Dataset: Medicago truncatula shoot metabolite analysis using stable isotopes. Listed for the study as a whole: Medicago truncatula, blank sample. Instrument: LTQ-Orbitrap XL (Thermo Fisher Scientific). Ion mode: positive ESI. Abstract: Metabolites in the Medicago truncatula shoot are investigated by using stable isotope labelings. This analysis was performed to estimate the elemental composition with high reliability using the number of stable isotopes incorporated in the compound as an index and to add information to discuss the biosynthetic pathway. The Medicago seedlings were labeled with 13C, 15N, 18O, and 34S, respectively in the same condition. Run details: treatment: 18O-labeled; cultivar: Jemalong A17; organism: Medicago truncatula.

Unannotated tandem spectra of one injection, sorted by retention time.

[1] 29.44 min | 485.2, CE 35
strong (>30%): 338.9 429.0 466.9
medium (5-30%): 321.2 411.0 394.8 237.0 377.2 231.1 390.7 465.9 249.1 393.3 219.0 319.0 441.3 375.0 449.2
weak (<5%): 410.2 446.9 392.5 320.2 409.2 301.0 428.0 357.2 180.9 359.1

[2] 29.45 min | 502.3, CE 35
strong (>30%): 485.1 483.1 484.2 457.4
medium (5-30%): 375.2 428.9 458.3 421.1 492.8 470.4 447.2 416.1 339.3 251.0 459.3 439.3 412.4 478.5 428.3 411.2 467.1 337.3 327.0 414.3 223.1 357.4 456.4 320.5

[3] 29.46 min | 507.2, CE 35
strong (>30%): 287.1 376.0 375.2 449.3 419.2
medium (5-30%): 405.4 272.1 289.3
weak (<5%): 489.1 331.2 463.4 288.1

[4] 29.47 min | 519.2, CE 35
strong (>30%): 475.4
weak (<5%): 415.3 433.5

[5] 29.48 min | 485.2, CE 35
strong (>30%): 339.0 466.8 428.9 411.1 321.0
medium (5-30%): 237.2 394.9 392.8 338.3 377.0 249.1 410.3 231.1 390.8 363.3 219.0 318.9 217.1 449.1 394.1 465.3 373.0 374.8 448.4 439.2 251.1 468.2 303.0

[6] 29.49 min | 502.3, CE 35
strong (>30%): 484.5 483.2 485.3 458.4
medium (5-30%): 457.4 470.2 482.3 481.1 253.2 443.3 491.8 339.1 429.2 441.5 472.1 374.0 337.0 428.3 461.2 421.8 439.6 465.7 403.1 478.2 269.2 410.3 456.3 455.5

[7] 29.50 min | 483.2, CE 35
strong (>30%): 465.2 337.0 439.4 217.3 474.0 437.2
medium (5-30%): 409.3 235.0 427.0 464.3 451.1 231.1 408.7 295.3 470.7 249.0 392.9 423.4 319.2 379.6 425.4 308.9 463.4 305.3 462.4 311.3 349.4 447.1

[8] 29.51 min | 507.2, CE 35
strong (>30%): 287.1 449.3 375.4 376.2
medium (5-30%): 419.3 405.3 289.2 463.4 489.4
weak (<5%): 272.1 271.3 288.2

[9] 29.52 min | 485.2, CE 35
strong (>30%): 339.0 237.0 467.1 392.9 429.0 363.1 466.4 145.0 217.2 411.2 338.3 375.1 410.5 249.0 321.2 377.1
medium (5-30%): 448.4 231.1 395.2 449.0 439.3 465.3 441.2 390.9 447.1 219.0 345.2 392.0

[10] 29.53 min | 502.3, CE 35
strong (>30%): 483.0 485.2 484.3 470.4
medium (5-30%): 337.1 481.1 457.4 403.9 397.2 460.7 486.6 461.5 456.3 428.6 421.1 492.9 443.4 231.0 458.3 467.0 444.3 478.3 452.0 236.3 439.3 455.3 466.3 441.4

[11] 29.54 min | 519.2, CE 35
strong (>30%): 475.3

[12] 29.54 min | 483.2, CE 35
strong (>30%): 465.0 439.4 235.3 463.4 409.3 425.3 217.3
medium (5-30%): 397.2 417.4 474.5 401.6 319.1 293.3 473.8 337.2 375.5 443.4 381.4 344.4 442.0 405.3 279.4 447.4 395.2 205.2 460.3 215.1 345.7

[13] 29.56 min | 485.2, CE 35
strong (>30%): 393.0 145.1 375.0 466.9 237.2 339.0 429.0 363.2 392.3 411.1
medium (5-30%): 231.0 377.0 217.2 448.6 465.4 249.2 449.3 441.3 321.2 439.3 468.1 361.2 394.0 447.0 345.3 374.4 375.9 153.0

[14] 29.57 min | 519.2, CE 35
strong (>30%): 475.3
weak (<5%): 433.4

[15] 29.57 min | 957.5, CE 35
strong (>30%): 913.4 827.5 939.6 811.3 892.0 935.7 925.2 852.7
medium (5-30%): 755.7 569.5 535.2 937.3 895.5 781.7 883.0 878.8 911.9 595.5 507.3 475.1 616.5 633.5 763.4 647.5 509.8 730.6 848.0 472.2

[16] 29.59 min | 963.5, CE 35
strong (>30%): 919.5 743.5 877.6 931.3 945.6 917.0
medium (5-30%): 655.5 637.0 943.3 878.8 787.5 816.9 758.5 433.5 685.4 733.6 900.3 801.9 944.1 857.3 625.0 875.3 715.4 819.3 353.6 939.6 904.4 920.6

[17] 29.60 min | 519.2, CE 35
strong (>30%): 475.3
medium (5-30%): 476.4 498.5

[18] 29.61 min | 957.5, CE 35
strong (>30%): 939.2 913.4 811.1 631.4 925.3 871.5 785.5 795.2 332.4 909.7 509.1 430.7 813.2 932.6 643.4 923.7
medium (5-30%): 799.5 937.4 774.1 523.6 679.5 821.5 874.2 855.8 760.4 831.4 565.2 921.7

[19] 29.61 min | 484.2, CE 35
strong (>30%): 145.1 392.9 375.2 231.1 467.1 374.5 466.2
medium (5-30%): 361.3 228.8 448.9 213.1 363.1 391.5 392.3 249.0 345.3 377.0 425.3 153.1 474.7 290.6 465.3 413.2 433.2 440.4 159.1 317.2 273.1

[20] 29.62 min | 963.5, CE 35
strong (>30%): 433.4 511.3 817.4 919.5 787.7 785.4 769.2 840.0 685.7 882.5 945.3 637.2 654.9 878.5 773.6 655.6 906.8 315.4 905.4 639.4
medium (5-30%): 766.3 812.3 529.4 541.3 901.1 329.2 860.3 820.3

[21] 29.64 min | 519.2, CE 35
strong (>30%): 475.3
medium (5-30%): 476.4
weak (<5%): 498.5

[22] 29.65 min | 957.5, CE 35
strong (>30%): 939.4 364.4 811.3 619.8 805.1 617.5 795.5 441.4 613.8 905.8 455.4 445.3 649.7 825.4 301.1 738.9 753.1 897.7
medium (5-30%): 498.4 639.1 363.3 583.3 807.4 925.1 469.4 613.1 827.6 519.0

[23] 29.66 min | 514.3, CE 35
strong (>30%): 249.2 496.9
medium (5-30%): 173.2

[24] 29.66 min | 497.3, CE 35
strong (>30%): 249.1 453.3 479.4 477.4
medium (5-30%): 478.5 411.2 487.8 455.2 460.7 374.2 323.6 439.3 481.3 351.3 480.2 474.6 423.1 409.2 339.3 435.3 291.2 427.7 469.3 451.1 231.4 337.3 465.1 375.0

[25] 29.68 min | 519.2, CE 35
strong (>30%): 475.4
medium (5-30%): 476.4

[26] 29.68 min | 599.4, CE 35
strong (>30%): 579.0 581.2
medium (5-30%): 351.2 555.3 588.8 553.5 536.2 437.4 513.1 583.2 561.3 545.4 563.3
weak (<5%): 331.3 580.2 427.5 575.5 390.0 525.7 411.4 543.7 543.0 558.7 342.0 571.4 522.3 568.5

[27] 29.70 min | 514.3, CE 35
strong (>30%): 249.2 497.0
medium (5-30%): 496.3 173.2
weak (<5%): 482.4 504.7 470.1 498.2

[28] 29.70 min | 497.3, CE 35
strong (>30%): 478.9 453.3 249.1
medium (5-30%): 477.2 487.8 476.1 437.3 411.2 425.0 465.4 451.6 457.4 399.5 265.3 363.2 461.1 479.6 283.4 309.2 373.3 480.7 295.3 433.6 393.4 379.2 335.1 381.4 293.3

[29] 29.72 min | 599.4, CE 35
strong (>30%): 579.1
medium (5-30%): 578.2 561.0 580.2 581.2 558.9
weak (<5%): 577.3 541.3

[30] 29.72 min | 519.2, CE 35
strong (>30%): 475.3
weak (<5%): 433.3

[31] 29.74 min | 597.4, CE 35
strong (>30%): 579.2 577.5 576.8 553.3 559.0
medium (5-30%): 499.4 565.1 509.4 349.3 493.4 538.5 463.4 485.5 561.1 465.4 542.4 573.5 448.3 381.4 588.2 474.3 291.4 551.4 569.0 482.4 424.8 518.5 331.5

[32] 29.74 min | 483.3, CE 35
strong (>30%): 465.3 427.2 439.3 409.0
medium (5-30%): 464.4 235.2 447.4 463.4 437.2 335.2 379.3 291.1 301.1 283.2 472.8 426.2 401.4 397.4 311.2 462.2 323.4 383.3 343.4 353.3 452.0 233.1 355.6 197.2

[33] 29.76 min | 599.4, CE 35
strong (>30%): 579.0 578.2
medium (5-30%): 581.2 580.2 561.2 559.0
weak (<5%): 560.2 331.3 541.3 273.4 521.2

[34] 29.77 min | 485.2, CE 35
strong (>30%): 441.2 467.4 237.1 466.6
medium (5-30%): 449.1 425.1 464.7 379.4 439.3 353.3 447.5 289.3 271.3 465.4 410.9 427.7 421.0 300.8 333.3 295.1 235.0 475.5 283.2 453.2 411.6 452.4 474.5 338.4

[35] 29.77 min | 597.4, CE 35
strong (>30%): 579.1 577.2
medium (5-30%): 552.8 553.5 421.3 551.4 437.1 358.7 565.4 516.4 587.7 384.9 435.4 349.4 558.8 353.2 580.2 507.2 329.1 317.4 335.1 521.0 311.3 539.3 287.4 245.1 235.0 509.5

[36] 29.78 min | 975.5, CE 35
strong (>30%): 931.6 957.4 777.3
medium (5-30%): 661.3 943.1 544.5 755.2 813.6 909.5 958.3 901.4 650.5 797.0 884.9 651.3 703.6 631.8 327.3 888.2 670.5 381.2 913.3 841.6 783.4 507.2 889.9 272.2 498.1

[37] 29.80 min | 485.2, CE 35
strong (>30%): 467.0 465.9 392.8 429.0 446.8 449.2
medium (5-30%): 410.9 439.3 248.9 441.3 237.4 468.0 428.0 219.0 409.5 250.9 464.7 231.0 440.2 448.3 421.3 301.0 442.3 403.3 363.2 217.2 374.8 427.3

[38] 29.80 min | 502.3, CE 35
strong (>30%): 485.0 483.1 484.0
medium (5-30%): 337.0 466.5 458.4 457.4 482.4 429.4 470.3 481.4 428.5 192.3 421.2 455.6 443.4 472.0 410.5 467.3 445.2 412.6 385.3 253.0 416.4 255.2 478.8 398.7 323.3

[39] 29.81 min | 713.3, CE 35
strong (>30%): 669.5
medium (5-30%): 627.5

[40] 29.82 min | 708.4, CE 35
strong (>30%): 443.2
medium (5-30%): 425.4 691.0 275.3
weak (<5%): 315.2 673.2 655.1

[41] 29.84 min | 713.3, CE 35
strong (>30%): 669.4 670.4
medium (5-30%): 627.5
weak (<5%): 628.5

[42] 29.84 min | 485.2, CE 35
strong (>30%): 467.3 237.2 441.3 475.9 412.6
medium (5-30%): 291.1 465.5 448.9 455.1 439.5 427.4 403.6 457.2 466.7 438.8 425.3 443.9 367.5 423.2 267.2 468.2 453.4 397.2 410.7 313.3 305.1 411.4 469.4

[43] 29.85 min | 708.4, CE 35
strong (>30%): 443.2
medium (5-30%): 425.3 691.0 275.3
weak (<5%): 315.2 673.1

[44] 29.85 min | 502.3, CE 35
strong (>30%): 484.3 485.1 483.2 429.5 428.6 404.6 481.1
medium (5-30%): 337.0 470.0 492.2 413.2 219.1 461.3 493.2 402.0 443.1 272.8 379.0 414.3 405.4 467.2 423.4 411.3 466.4 459.4 421.2 458.6 456.5

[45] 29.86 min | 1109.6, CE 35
strong (>30%): 1065.7 1047.5 1005.6 803.5 1029.8 1073.5 1091.8 1049.5 926.3
medium (5-30%): 670.4 977.6 827.4 846.7 1011.8 975.4 723.4 657.6 1079.2 588.1 597.8 625.6 1024.2 905.6 1060.5 1077.2 885.2 1007.8 1048.3

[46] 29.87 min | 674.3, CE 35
strong (>30%): 405.2 481.1 463.0 423.1
medium (5-30%): 445.2 638.9 480.5 581.1 462.3 427.2 491.3 444.6 549.0 443.2
weak (<5%): 655.3 575.5 277.1 656.4 586.2 249.0

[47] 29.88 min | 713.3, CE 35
strong (>30%): 669.4
medium (5-30%): 627.5

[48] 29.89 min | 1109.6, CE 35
strong (>30%): 1005.4 803.5 1065.8 1091.2 507.4
medium (5-30%): 849.6 1023.1 1047.4 1065.2 1067.6 787.3 953.2 859.5 804.7 625.6 1089.2 559.3 453.4 1007.5 791.3 592.5 785.6 489.3 377.2 465.1 1049.1
weak (<5%): 921.2 981.7

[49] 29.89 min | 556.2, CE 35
strong (>30%): 524.1
medium (5-30%): 492.3 433.2 434.2

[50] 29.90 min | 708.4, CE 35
strong (>30%): 443.2
medium (5-30%): 425.3 691.2 275.3 315.2 690.5
weak (<5%): 673.0 319.2

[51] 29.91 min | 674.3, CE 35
strong (>30%): 405.2 481.1 463.0 423.1
medium (5-30%): 638.9 445.2 462.3 480.5 581.1 427.1 491.2 249.1 444.6 549.1
weak (<5%): 575.6 482.0 277.0 655.4 406.1 656.4 586.1
